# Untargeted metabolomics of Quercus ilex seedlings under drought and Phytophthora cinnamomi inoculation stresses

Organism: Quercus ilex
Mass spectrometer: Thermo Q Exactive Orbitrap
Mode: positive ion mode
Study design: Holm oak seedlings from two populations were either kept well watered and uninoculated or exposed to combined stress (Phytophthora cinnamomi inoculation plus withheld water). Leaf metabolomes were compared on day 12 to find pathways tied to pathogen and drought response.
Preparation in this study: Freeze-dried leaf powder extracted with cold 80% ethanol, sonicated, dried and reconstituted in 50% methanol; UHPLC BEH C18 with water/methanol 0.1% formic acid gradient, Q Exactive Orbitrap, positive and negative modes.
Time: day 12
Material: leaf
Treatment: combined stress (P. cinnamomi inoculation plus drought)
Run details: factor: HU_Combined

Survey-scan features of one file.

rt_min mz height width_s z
4.88 593.1643 1.7e6 2 1
4.89 434.2013 9.2e6 3 1
4.89 228.0644 2.1e6 3 2
4.89 439.1567 1.2e7 3 1
4.89 371.1670 2.4e6 3 1
4.89 309.1175 2.3e6 3 1
4.89 447.1829 2.3e6 3 1
4.89 492.1832 1.5e6 2 -
4.89 347.1483 1.5e6 3 1
4.90 211.1299 3.4e6 5 1
4.90 189.0518 3.0e6 3 1
4.90 184.0965 2.3e6 2 1
4.90 473.1984 1.5e6 4 1
4.90 541.2246 1.4e6 3 1
4.90 229.0856 1.3e7 3 1
4.90 391.1380 2.6e6 3 1
4.90 413.1199 2.5e6 3 1
4.90 357.1513 1.8e6 3 1
4.91 207.1377 9.1e6 3 1
4.91 135.1165 6.1e6 3 1
4.91 129.0543 4.0e6 3 -
4.91 379.1719 3.7e6 3 1
4.91 153.0907 1.6e6 4 -
4.91 433.2037 1.5e6 3 -
4.92 223.0937 1.3e7 2 1
4.92 165.0908 3.6e6 3 1
4.92 239.0885 3.4e6 3 1
4.92 131.0489 2.4e6 3 1
4.92 477.1723 1.8e6 2 1
4.92 119.0853 1.5e6 3 -
4.92 249.1117 8.3e6 2 1
4.92 419.1516 6.5e6 2 1
4.92 265.1405 2.2e6 5 1
4.92 605.2193 1.8e6 3 1
4.93 303.1334 4.5e6 3 1
4.93 292.2302 2.7e6 2 2
4.93 583.4531 1.6e6 3 1
4.93 107.0489 7.6e6 3 1
4.93 189.0882 6.2e6 3 1
4.93 305.0650 3.5e6 3 1
4.93 319.1170 3.0e6 3 1
4.93 109.0646 2.1e6 4 -
4.93 437.2349 1.9e6 2 1
4.93 341.0989 1.6e6 3 1
4.93 432.2795 1.4e6 2 -
4.94 209.1533 1.3e7 3 1
4.94 307.1147 7.0e6 3 1
4.94 195.1013 5.7e6 3 1
4.94 167.0699 5.0e6 3 1
4.94 447.1980 4.1e6 2 1
4.94 249.1456 4.0e6 3 1
4.94 227.1637 3.6e6 3 1
4.94 267.1561 3.3e6 3 1
4.94 437.1409 3.2e6 3 1
4.94 212.1039 2.0e6 2 -
4.94 285.1327 1.7e6 2 1
4.95 211.0962 3.8e6 3 1
4.95 233.0779 2.0e6 3 -
4.95 191.1426 1.4e6 3 -
4.95 403.1355 1.5e6 3 -
4.96 147.0437 4.9e6 3 1
4.96 165.0543 4.1e6 3 1
4.96 179.0699 3.8e6 3 1
4.96 311.1935 1.6e6 3 1
4.96 475.1202 2.0e6 3 1
4.96 471.3532 1.6e6 3 1
4.97 365.1336 7.3e6 3 1
4.97 114.0911 4.3e6 3 1
4.97 260.2328 1.6e6 2 -
4.97 499.1435 1.6e6 3 1
4.98 151.1114 1.1e7 3 1
4.98 133.1009 5.8e6 3 1
4.98 129.0543 3.6e6 4 -
4.98 181.0858 2.6e6 3 1
4.98 250.2008 2.1e6 3 1
4.98 428.1755 2.0e6 3 1
4.98 145.0856 2.0e6 3 -
4.98 131.0102 1.9e6 92 -
4.98 213.0728 1.8e6 3 -
4.98 433.1309 1.2e7 3 1
4.98 123.1165 7.6e6 3 1
4.98 127.1115 2.4e6 4 1
4.98 335.1331 1.5e6 4 1
4.99 395.1305 2.9e6 3 1
4.99 179.1063 1.7e6 3 -
4.99 219.0986 9.2e6 3 1
4.99 477.2298 3.7e6 3 1
4.99 515.1863 1.9e6 3 1
4.99 359.0754 1.4e6 3 1
5.00 419.1516 1.3e7 2 1
5.00 210.1097 7.5e6 3 1
5.00 170.1172 4.1e6 3 1
5.00 242.1745 3.2e6 3 1
5.00 141.0907 1.7e6 4 -
5.00 167.1064 7.1e6 3 1
5.00 188.1277 2.4e6 3 1
5.02 129.0543 3.2e6 2 -
5.02 425.1410 2.6e6 3 1
5.02 291.0971 9.8e6 3 1
5.03 313.0789 4.2e6 3 1
5.03 194.1148 1.1e7 4 1
5.03 134.9962 4.7e6 20 -
5.04 172.1328 1.2e7 4 1
5.04 226.1409 7.2e6 4 1
5.04 207.0987 2.1e6 6 1
5.04 211.0961 2.0e6 3 1
5.05 195.0650 1.3e7 3 1
5.05 177.0542 8.0e6 2 1
5.05 209.0804 3.9e6 4 1
5.05 137.0958 9.8e6 4 1
5.05 409.1825 2.2e6 3 1
5.05 273.0752 2.1e6 3 1
5.06 212.1429 6.6e6 3 1
5.06 443.1668 5.2e6 3 1
5.06 267.1222 4.7e6 3 -
5.06 557.1831 1.7e6 2 1
5.06 579.2036 1.4e6 3 1
5.06 503.0787 4.5e6 3 1
5.07 287.1484 1.4e7 3 1
5.07 481.0968 1.3e7 3 1
5.07 213.1118 3.2e6 3 -
5.07 227.0911 3.2e6 3 1
5.07 595.2713 1.5e6 2 -
5.07 223.1325 6.4e6 3 1
5.07 249.0728 3.4e6 3 1
5.07 319.0441 2.9e6 3 1
5.07 341.1267 2.6e6 3 1
5.07 505.1307 2.4e6 3 1
5.07 167.0699 2.0e6 3 -
5.08 270.2058 1.1e7 3 1
5.08 471.2708 1.1e7 3 1
5.08 107.0852 9.0e6 2 -
5.08 85.0645 5.1e6 3 -
5.08 411.1617 4.0e6 3 1
5.08 133.1009 3.3e6 3 -
5.08 109.0645 2.9e6 3 -
5.08 155.1063 2.6e6 5 -
5.08 131.0852 2.2e6 3 -
5.08 580.3331 2.2e6 2 2
5.08 245.1145 1.9e6 3 -
5.08 141.0907 1.7e6 3 -
5.08 171.1163 1.6e6 3 -
5.08 137.1322 1.6e6 3 -
5.08 365.1432 1.5e6 2 -
5.08 243.1223 1.4e6 3 -
5.08 147.1165 1.3e7 3 1
5.08 121.1009 1.1e7 3 1
5.08 309.1005 8.6e6 3 1
5.08 151.1478 6.5e6 3 1
5.08 151.0750 6.4e6 3 1
5.08 165.0907 6.0e6 5 1
5.08 105.0696 5.0e6 3 1
5.08 356.1919 4.6e6 2 2
5.08 123.1165 4.5e6 3 1
5.08 356.0911 4.2e6 3 1
5.08 244.1215 4.2e6 3 2
5.08 317.1378 3.9e6 3 1
5.08 263.1040 2.9e6 3 1
5.08 326.1632 2.9e6 3 2
5.08 468.2624 2.8e6 2 2
5.08 227.1635 2.2e6 3 -
5.08 193.0856 2.2e6 9 1
5.08 125.0958 2.0e6 4 -
5.08 205.1220 1.9e6 4 1
5.08 133.0645 1.8e6 3 -
5.08 327.0732 1.6e6 3 -
5.08 523.1910 1.6e6 3 -
5.08 325.0734 1.4e6 3 -
5.09 127.0750 4.3e6 2 -
5.09 249.1456 3.7e6 3 -
5.09 315.0704 3.0e6 3 1
5.09 501.1359 2.5e6 3 1
5.09 96.0886 2.3e6 3 -
5.09 249.0430 2.0e6 2 -
5.09 293.1227 1.9e6 3 -
5.09 515.1882 1.6e6 3 1
5.09 153.0907 1.5e6 3 -
5.09 171.1375 1.4e6 5 -
5.09 169.0492 9.6e6 3 1
5.09 211.1299 4.7e6 5 1
5.09 209.1528 4.2e6 3 1
5.09 324.0649 3.1e6 3 -
5.09 331.1283 2.1e6 3 1
5.09 182.1173 2.1e6 3 -
5.09 496.1804 1.9e6 2 1
5.09 479.1532 1.4e6 3 -
5.10 153.1271 2.9e6 3 -
5.10 434.2012 2.0e6 3 1
5.10 439.1567 3.2e6 3 1
5.10 437.2138 2.8e6 2 1
5.10 263.0884 2.6e6 3 1
5.10 379.1720 2.5e6 3 1
5.11 258.1331 2.4e6 3 1
5.12 127.0751 5.8e6 2 1
5.12 131.0700 5.0e6 3 1
5.12 103.0751 1.6e6 68 -
5.12 219.1011 9.7e6 2 1
5.12 275.0432 5.3e6 3 1
5.12 403.1567 5.1e6 2 -
5.12 458.2222 3.5e6 3 1
5.12 236.1487 2.9e6 3 -
5.12 423.1853 2.7e6 3 1
5.12 441.1958 2.1e6 4 1
5.12 225.0753 2.0e6 3 -
5.12 229.0467 2.0e6 3 -
5.12 205.1069 1.8e6 3 -
5.12 290.0078 1.7e6 3 -
5.12 173.0807 1.7e6 3 -
5.12 545.1984 1.6e6 2 1
5.12 210.0644 1.6e6 2 -
5.13 207.0649 1.4e6 4 1
5.13 387.1407 2.2e6 5 -
5.14 575.2087 1.7e6 3 1
5.14 551.1862 1.4e6 2 1
5.14 249.1117 7.0e6 3 1
5.15 387.1278 1.5e6 3 1
5.15 197.0805 9.1e6 3 1
5.15 369.1173 6.8e6 3 1
5.15 404.1543 6.7e6 3 1
5.15 179.0699 6.6e6 3 1
5.15 105.0333 6.2e6 3 1
5.15 404.2271 4.0e6 3 1
5.15 307.1147 2.1e6 3 1
5.15 643.1493 1.4e6 3 1
5.16 365.1337 6.3e6 3 1
5.17 163.0750 4.1e6 5 1
5.17 353.1564 3.0e6 3 1
5.17 211.1327 2.2e6 3 -
5.17 131.0489 2.2e6 5 1
5.17 128.1067 2.0e6 4 -
5.17 109.1010 6.2e6 4 1
5.17 437.1410 2.1e6 4 1
5.18 169.1220 6.3e6 4 1
5.18 187.1325 3.5e6 4 1
5.18 227.1250 1.2e7 3 1
5.18 273.0751 4.2e6 3 1
5.18 529.1881 2.7e6 3 1
5.18 127.1115 2.3e6 3 1
5.19 307.1284 4.4e6 3 1
5.19 315.0705 2.9e6 3 1
5.19 531.1464 1.7e6 3 1
5.20 242.1747 9.2e6 3 1
5.21 417.1724 2.8e6 3 -
5.21 447.1465 2.2e6 3 1
5.21 179.1064 1.6e6 4 -
5.21 433.1673 4.3e6 3 1
5.21 237.1091 2.6e6 3 -
5.21 417.1148 1.7e6 2 1
5.22 423.1254 3.4e6 3 1
5.22 411.1981 1.6e6 3 1
5.22 575.2088 9.4e6 2 1
5.22 499.1777 1.5e6 3 1
5.23 570.2535 4.5e6 3 1
5.23 507.1577 1.7e6 3 1
5.23 224.1252 1.5e6 3 -
5.23 463.1777 4.7e6 5 1
5.23 202.1434 2.9e6 3 1
5.24 496.2380 8.5e6 4 1
5.24 185.1169 8.0e6 3 1
5.24 639.0945 5.1e6 3 1
5.24 371.1669 4.9e6 3 1
5.24 445.2648 4.7e6 3 1
5.24 223.1326 3.3e6 3 1
5.24 483.1464 3.2e6 3 1
5.24 487.2141 2.1e6 3 1
5.24 211.0962 1.8e6 4 -
5.24 248.1852 1.8e6 2 -
5.24 541.1881 1.4e6 3 -
5.24 477.1725 1.4e6 3 1
5.25 477.1935 2.8e6 3 1
5.25 251.1272 2.7e6 4 1
5.25 267.1223 1.3e7 3 1
5.25 197.0806 2.6e6 3 1
5.25 612.3006 1.5e6 2 1
5.25 567.2422 1.4e6 3 1
5.26 584.2692 1.1e7 3 1
5.26 505.2034 2.1e6 2 1
5.26 259.0828 1.8e6 5 2
5.26 317.1379 4.4e6 3 1
5.26 129.0543 3.3e6 7 -
5.26 179.0699 3.2e6 3 1
5.26 182.1900 2.6e6 3 1
5.27 347.1483 6.5e6 3 1
5.27 209.1144 6.5e6 3 1
5.27 399.1406 2.0e6 3 1
5.28 431.1669 1.9e6 3 1
5.28 489.2298 1.4e6 3 1
5.29 275.0909 9.4e6 3 1
5.29 223.0935 2.3e6 3 -
5.29 487.1777 4.2e6 3 1
5.30 129.0543 3.3e6 3 -
5.30 611.4478 1.7e6 3 1
5.30 415.2083 1.3e7 2 1
5.30 167.1064 8.1e6 9 1
5.30 179.1063 7.5e6 3 1
5.31 214.1433 2.3e6 3 -
5.31 451.0862 2.5e6 3 1
5.31 383.1305 2.3e6 3 1
5.31 317.0286 1.9e6 3 1
5.32 406.1488 7.1e6 3 1
5.32 473.1774 3.8e6 3 1
5.32 227.1636 3.6e6 3 1
5.32 249.1456 2.4e6 3 1
5.32 451.1952 2.2e6 2 1
5.32 211.1300 5.0e6 3 1
5.32 465.1721 1.6e6 2 1
5.33 177.0907 9.8e6 3 1
5.33 195.1013 3.6e6 3 1
5.33 279.0535 2.0e6 3 -
5.33 171.1376 1.9e6 3 -
5.33 359.7630 1.6e6 3 2
5.33 212.1278 9.4e6 3 1
5.33 225.1481 7.9e6 3 1
5.33 247.1300 4.0e6 3 1
5.33 348.7721 3.4e6 3 2
5.33 209.0805 2.7e6 5 1
5.33 294.0180 1.4e6 3 -
5.34 515.2089 7.6e6 3 1
5.34 142.1224 6.1e6 3 1
5.34 181.1219 3.4e6 8 1
5.34 457.0368 3.3e6 4 1
5.34 303.0129 6.8e6 3 1
5.34 493.2270 1.5e6 3 1
5.35 369.1513 3.9e6 3 1
5.35 605.2194 1.4e6 3 1
5.36 267.1562 1.1e7 3 1
5.36 249.1117 7.0e6 3 1
5.36 401.1564 5.3e6 3 1
5.36 209.1143 4.5e6 3 1
5.36 153.1271 4.0e6 3 1
5.36 331.1533 2.3e6 3 1
5.36 211.1688 1.9e6 3 -
5.36 355.1720 1.8e6 3 1
5.36 165.0907 1.7e6 7 -
5.36 364.1959 1.5e6 3 -
5.36 183.1013 2.1e6 4 1
5.36 470.3693 1.8e6 3 1
5.37 527.1361 3.5e6 3 1
5.37 145.0856 1.9e6 3 -
5.37 203.1274 1.9e6 5 -
5.37 522.1808 1.5e6 3 1
5.37 335.1330 1.5e6 3 -
5.37 662.2220 2.8e6 3 1
5.37 423.1618 1.7e6 3 1
5.38 185.1169 9.9e6 3 1
5.38 260.0906 8.3e6 3 2
5.38 183.1376 6.9e6 3 1
5.38 151.1114 6.4e6 3 1
5.38 283.1535 4.6e6 3 1
5.38 481.2271 3.7e6 3 1
5.38 301.1640 2.9e6 3 1
5.38 295.1019 2.7e6 2 1
5.38 579.2038 2.7e6 3 1
5.38 534.1384 2.3e6 3 1
5.38 463.2160 2.3e6 2 1
5.38 313.1638 1.9e6 3 -
5.38 248.1851 1.6e6 3 -
5.39 465.1715 2.3e6 2 1
5.39 431.1668 1.8e6 3 1
5.40 372.1609 1.8e6 2 2
5.40 223.1301 1.5e6 6 -
5.41 412.2169 2.2e6 3 -
5.41 463.1776 1.3e7 3 1
5.41 109.0645 1.1e7 3 1
5.41 244.1216 1.1e7 3 2
5.41 109.1009 1.0e7 3 1
5.41 171.1164 7.0e6 3 1
5.41 417.1723 3.7e6 3 1
5.41 292.7221 3.7e6 3 2
5.41 165.1270 2.9e6 3 1
5.41 91.0539 2.7e6 3 -
5.41 327.0730 2.0e6 3 -
5.41 293.1227 1.7e6 3 1
5.41 131.0852 1.6e6 3 -
5.41 125.0958 1.4e6 4 -
5.41 115.0751 1.4e6 3 -
5.42 270.2058 1.1e7 3 1
5.42 151.0750 1.0e7 3 1
5.42 473.1983 1.0e7 3 1
5.42 121.1009 8.2e6 3 1
5.42 177.1270 8.1e6 3 1
5.42 449.1773 8.0e6 3 1
5.42 179.1426 6.2e6 3 1
5.42 133.1009 6.1e6 3 1
5.42 584.4370 5.1e6 3 1
5.42 338.0804 5.1e6 3 1
5.42 163.1113 4.6e6 3 1
5.42 356.1919 4.6e6 2 2
5.42 133.0645 4.6e6 3 1
5.42 93.0696 3.7e6 3 -
5.42 263.1039 3.3e6 3 1
5.42 159.1165 2.6e6 3 1
5.42 589.2243 2.2e6 3 1
5.42 145.1008 2.2e6 3 -
5.42 122.0723 2.2e6 3 1
5.42 108.0567 2.0e6 3 -
5.42 139.0751 1.5e6 3 -
5.42 219.1012 1.1e7 3 1
5.42 309.1005 8.4e6 3 1
5.42 121.0645 3.9e6 3 -
